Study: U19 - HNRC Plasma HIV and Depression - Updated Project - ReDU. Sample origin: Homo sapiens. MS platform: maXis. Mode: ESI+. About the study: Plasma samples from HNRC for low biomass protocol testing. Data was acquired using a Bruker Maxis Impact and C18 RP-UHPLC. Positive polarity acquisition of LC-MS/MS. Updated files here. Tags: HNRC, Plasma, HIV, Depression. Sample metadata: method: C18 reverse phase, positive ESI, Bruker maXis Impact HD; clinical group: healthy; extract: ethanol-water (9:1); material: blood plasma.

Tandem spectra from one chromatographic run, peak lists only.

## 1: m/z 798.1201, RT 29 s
160.0757 100
161.0793 16
177.1037 16
622.0236 15
622.0764 4

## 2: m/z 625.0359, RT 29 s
393.9711 2
455.9882 2
475.9953 3
477.9891 4
540.0059 12
558.0173 4
622.0286 100
623.0317 19

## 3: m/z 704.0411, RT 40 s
602.0281 18
622.0366 5
644.0109 100
645.0150 14

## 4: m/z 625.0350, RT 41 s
393.9723 3
475.9958 3
477.9898 4
540.0066 12
558.0178 4
622.0288 100
623.0320 20

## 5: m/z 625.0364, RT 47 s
393.9702 2
455.9882 2
475.9924 3
477.9896 4
540.0065 12
558.0156 4
622.0287 100
623.0312 19

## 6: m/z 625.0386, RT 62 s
393.9722 3
455.9883 2
475.9938 2
477.9896 4
540.0062 12
558.0166 4
622.0287 100
623.0314 19

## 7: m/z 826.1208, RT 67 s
188.0713 33
189.0747 3
205.0957 11
540.0048 2
622.0276 100
623.0336 15

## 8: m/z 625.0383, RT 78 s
393.9718 3
455.9884 2
475.9941 3
477.9907 5
540.0068 12
558.0167 4
622.0289 100
623.0314 19

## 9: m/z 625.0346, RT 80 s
393.9719 2
455.9882 2
475.9952 3
477.9901 4
540.0066 12
558.0167 4
622.0289 100
623.0320 19

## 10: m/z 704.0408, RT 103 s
84.0808 5
602.0189 10
603.0328 4
622.0327 5
644.0124 100
645.0181 13

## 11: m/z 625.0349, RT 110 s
393.9718 3
413.9778 2
455.9874 3
475.9945 3
477.9904 6
540.0067 14
558.0172 4
622.0288 100
623.0317 19

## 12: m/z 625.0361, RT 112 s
393.9715 3
455.9887 2
475.9950 3
477.9890 5
540.0064 13
558.0179 4
622.0286 100
623.0320 20

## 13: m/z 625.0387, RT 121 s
393.9728 2
455.9874 2
475.9951 3
477.9898 5
540.0070 12
558.0164 4
622.0286 100
623.0314 19

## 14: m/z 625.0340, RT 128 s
393.9713 3
455.9891 2
475.9946 3
477.9906 5
540.0068 12
558.0176 4
622.0288 100
623.0320 20

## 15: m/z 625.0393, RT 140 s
393.9716 3
455.9893 3
475.9941 3
477.9903 5
540.0059 12
558.0177 4
622.0287 100
623.0313 19

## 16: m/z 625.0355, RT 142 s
393.9715 3
455.9876 2
475.9945 2
477.9913 4
540.0059 12
558.0164 4
622.0287 100
623.0323 19

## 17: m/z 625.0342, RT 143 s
393.9712 3
455.9865 3
475.9948 3
477.9897 5
540.0073 12
558.0173 4
622.0288 100
623.0316 19

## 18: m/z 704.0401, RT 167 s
84.0790 6
602.0384 7
644.0103 100
645.0169 19

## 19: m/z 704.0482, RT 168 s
84.0798 6
602.0402 10
644.0096 100
645.0169 18

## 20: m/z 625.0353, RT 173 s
393.9710 3
475.9943 3
477.9903 4
540.0060 11
558.0185 4
622.0287 100
623.0317 20

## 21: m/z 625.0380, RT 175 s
393.9703 3
455.9879 2
475.9934 2
477.9897 5
540.0065 12
558.0180 4
622.0284 100
623.0317 19

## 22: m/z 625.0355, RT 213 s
393.9713 3
455.9895 2
475.9946 3
477.9911 5
540.0074 12
558.0163 4
622.0292 100
623.0323 20

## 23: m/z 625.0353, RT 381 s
393.9720 3
415.9730 2
455.9879 3
475.9957 3
477.9905 4
540.0065 13
558.0175 4
622.0289 100
623.0319 20

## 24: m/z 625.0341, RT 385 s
393.9714 2
455.9888 2
475.9942 2
477.9895 4
540.0067 11
558.0164 3
622.0290 100
623.0320 20

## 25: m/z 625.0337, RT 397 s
393.9719 3
455.9884 3
475.9931 3
477.9886 5
540.0062 13
558.0169 4
622.0284 100
623.0314 18

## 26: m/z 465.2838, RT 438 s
187.1130 5
292.2994 57
310.3112 15
465.2845 100

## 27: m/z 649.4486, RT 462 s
397.9169 3
649.4516 100

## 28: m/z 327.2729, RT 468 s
77.0042 21
80.9451 8
95.0162 19
101.0428 10
184.2083 8
186.2217 100
187.2258 8
327.2728 12

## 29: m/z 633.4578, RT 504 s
305.2459 4
633.4546 100

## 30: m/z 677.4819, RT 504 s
349.1721 5
677.4802 100

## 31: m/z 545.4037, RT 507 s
545.3237 2
545.4011 100

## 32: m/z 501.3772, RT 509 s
143.0131 2
305.1584 2
343.1939 1
501.3766 100

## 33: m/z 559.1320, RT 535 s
73.0478 2
109.1006 2
223.0635 6
225.0621 3
227.0428 3
270.0044 1
282.1764 2
283.0502 2
283.1870 2
285.0078 3
286.0106 3
287.0056 4
299.0673 3
300.0629 2
301.0636 4
301.2059 1
355.0736 4
356.0731 2
357.0664 6
358.0749 2
373.1012 2
559.1312 100

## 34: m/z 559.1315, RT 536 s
223.0642 7
224.0672 3
225.0632 7
227.0461 4
285.0093 3
286.0086 5
287.0069 3
288.0048 2
300.0637 4
301.0585 6
337.2423 4
355.0715 5
356.0712 2
357.0676 4
358.0656 5
359.0657 2
423.2490 2
559.1288 100

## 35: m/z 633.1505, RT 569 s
73.0477 2
167.0551 1
223.0630 5
224.0669 3
225.0623 4
226.0582 1
227.0405 2
268.0013 1
282.0460 1
283.0459 2
285.0139 2
286.0064 2
287.0096 3
299.0623 3
300.0641 3
301.0602 5
302.0615 1
304.0265 1
305.0201 1
355.0700 7
356.0717 5
357.0673 12
358.0716 3
359.0244 1
359.0650 2
360.0296 1
361.0256 4
363.0267 1
371.1046 1
372.1065 2
373.0972 2
429.0944 1
430.0879 1
431.0783 1
432.0850 1
633.1476 100

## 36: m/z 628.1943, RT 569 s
73.0459 6
147.0672 3
149.0458 8
167.0558 7
207.0305 5
223.0643 61
224.0658 14
225.0451 17
226.0435 4
227.0415 3
266.9996 15
267.9982 3
268.9826 4
281.0527 13
282.0523 4
285.0102 42
286.0119 11
287.0114 4
297.0825 7
298.0845 3
299.0625 41
300.0619 11
301.0627 6
303.0203 4
341.0203 9
355.0709 100
356.0724 35
357.0661 22
358.0680 3
359.0294 21
360.0301 8
361.0309 4
371.1012 17
372.1019 10
373.0867 8
429.0908 11

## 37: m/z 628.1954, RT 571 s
73.0474 7
91.0560 4
149.0465 6
207.0297 4
223.0643 42
224.0642 8
225.0450 22
226.0438 7
227.0425 4
266.9996 9
267.9977 4
281.0520 17
282.0586 4
285.0095 36
286.0118 8
287.0101 7
297.0807 8
299.0621 43
300.0627 10
301.0639 7
303.0167 3
341.0206 7
355.0712 100
356.0706 36
357.0690 18
358.0686 4
359.0309 20
360.0303 6
361.0272 4
371.1010 21
372.0996 3
373.0858 8
374.0840 3
429.0890 9
445.1230 5
625.0334 6

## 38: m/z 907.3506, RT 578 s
907.3537 100

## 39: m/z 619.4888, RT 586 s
125.9914 4
248.9798 3
269.9373 4
274.9305 2
287.9513 3
289.9451 5
291.9399 3
309.9525 3
311.9511 2
329.9610 2
331.9530 9
333.9473 3
339.2518 7
349.9669 3
351.9599 8
352.9459 3
353.9552 4
371.9709 2
373.9652 5
393.9720 21
395.9667 2
411.9803 2
413.9786 11
415.9725 12
455.9890 18
457.9860 4
475.9928 21
477.9900 37
478.9910 3
540.0065 100
541.0065 7
558.0181 31
559.0151 3
602.0183 2
617.4730 4
619.4897 11

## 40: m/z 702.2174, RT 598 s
91.0555 6
149.0465 10
167.0564 8
223.0640 58
224.0630 6
225.0439 24
226.0418 4
227.0426 4
267.0016 16
268.0006 5
281.0505 20
284.8104 5
285.0117 41
286.0121 8
297.0824 16
298.0807 9
299.0627 55
300.0635 16
301.0619 9
303.0238 6
341.0198 19
342.0172 6
355.0699 100
356.0708 52
357.0661 24
358.0670 8
359.0287 50
360.0297 10
361.0256 12
362.0243 4
371.1028 29
372.1052 10
373.0865 10
429.0890 27
430.0912 12
445.1164 9
